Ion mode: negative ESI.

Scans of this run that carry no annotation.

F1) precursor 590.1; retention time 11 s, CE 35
207.0	38
207.9	6
218.5	3
276.9	2
287.1	3
304.1	52
305.2	12
348.1	3
365.0	3
365.8	3
448.9	76
449.9	10
453.0	9
454.7	8
462.8	8
464.8	2
471.6	2
496.5	7
497.9	4
500.0	3
500.7	5
505.9	4
520.5	25
521.2	12
522.7	100
523.7	4
531.9	35
532.9	15
541.8	8
542.7	12
543.6	15
544.8	14
545.9	4
565.5	4
570.8	4
572.6	6

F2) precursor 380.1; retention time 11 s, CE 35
242.7	3
265.1	41
266.1	7
302.1	100
303.2	17
306.0	3
310.7	4
320.8	5
322.9	4
334.9	4
335.8	3
336.9	4
346.0	5

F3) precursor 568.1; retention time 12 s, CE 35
207.0	22
304.1	8
323.1	4
324.6	7
337.2	2
347.9	100
348.8	4
381.1	2
416.6	3
422.9	3
431.3	6
432.5	10
464.6	3
478.7	2
492.6	2
498.7	13
499.8	7
500.7	23
508.7	19
510.9	8
518.0	2
520.4	11
521.7	17
522.9	11
524.9	2
536.1	2
549.9	5

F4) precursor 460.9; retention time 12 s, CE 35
161.0	6
207.0	5
218.9	14
304.1	3
371.9	3
391.8	2
392.8	13
393.9	3
402.7	100
403.9	15
413.9	12
414.9	5
415.8	8
417.0	3
417.9	2

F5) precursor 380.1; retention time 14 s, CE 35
242.8	4
265.0	37
266.1	6
302.0	100
303.1	18
310.7	5
320.9	3
322.9	3
334.7	4
336.0	3
336.9	2
346.0	4

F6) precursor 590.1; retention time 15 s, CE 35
207.0	45
208.1	12
304.1	70
305.1	17
347.4	6
348.7	5
369.0	4
370.3	8
371.2	6
448.8	76
449.9	9
452.6	13
454.1	4
460.8	5
462.8	11
464.7	5
481.8	4
497.0	7
500.9	9
504.8	4
519.9	15
520.6	21
521.7	14
522.8	100
523.9	4
531.5	5
532.1	39
533.1	17
542.0	16
542.7	28
543.7	27
544.7	22
546.5	8
551.1	4
571.7	4
572.6	6

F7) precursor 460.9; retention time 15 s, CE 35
160.9	3
206.9	8
219.0	6
275.2	3
304.1	5
305.1	2
319.0	3
392.2	3
393.0	17
394.1	3
402.8	100
403.9	14
413.7	16
415.0	5
415.9	9
416.9	3
442.9	2

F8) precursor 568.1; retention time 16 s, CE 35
207.1	22
219.0	5
304.2	15
323.0	7
325.0	7
327.0	2
347.9	100
378.9	2
432.7	10
484.2	4
494.1	5
498.8	27
499.7	10
500.7	23
508.7	10
510.9	5
520.2	8
521.1	16
521.8	12
522.7	10
523.4	3
524.8	4
548.1	3
548.8	5

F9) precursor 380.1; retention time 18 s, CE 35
242.9	3
265.0	43
266.0	6
302.1	100
303.1	20
306.1	2
310.8	5
320.9	3
323.0	6
333.0	3
334.0	2
334.7	3
335.9	5
336.9	5
345.9	5

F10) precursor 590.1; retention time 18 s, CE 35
207.1	37
208.0	10
304.0	67
305.0	8
330.8	7
347.0	8
347.9	8
348.9	19
352.8	7
371.0	7
390.9	4
431.0	8
448.9	97
449.9	16
452.8	14
460.6	8
462.9	12
465.1	6
496.8	11
502.9	4
519.8	7
520.4	10
521.8	22
522.9	100
531.9	73
532.9	32
541.9	8
542.8	36
543.7	43
545.0	7
545.7	5
547.0	10
568.0	6
570.2	4
570.9	6
580.4	5

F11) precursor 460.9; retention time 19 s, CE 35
160.9	5
206.9	7
218.9	8
304.1	5
324.7	3
380.0	3
392.3	8
393.0	9
394.0	3
402.8	100
403.9	16
413.8	9
414.9	8
415.9	7
417.8	3

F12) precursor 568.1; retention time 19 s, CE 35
206.9	15
219.0	6
304.2	18
320.8	3
322.9	10
324.8	4
326.6	2
346.0	3
347.8	100
348.8	6
362.9	2
366.0	2
380.8	3
392.9	3
414.9	2
427.1	3
432.8	7
470.6	4
476.4	2
491.9	3
498.7	23
499.9	16
500.7	30
508.9	9
510.8	6
520.0	3
520.8	17
521.6	21
522.6	10
523.7	7
524.7	2
549.7	11
550.5	3
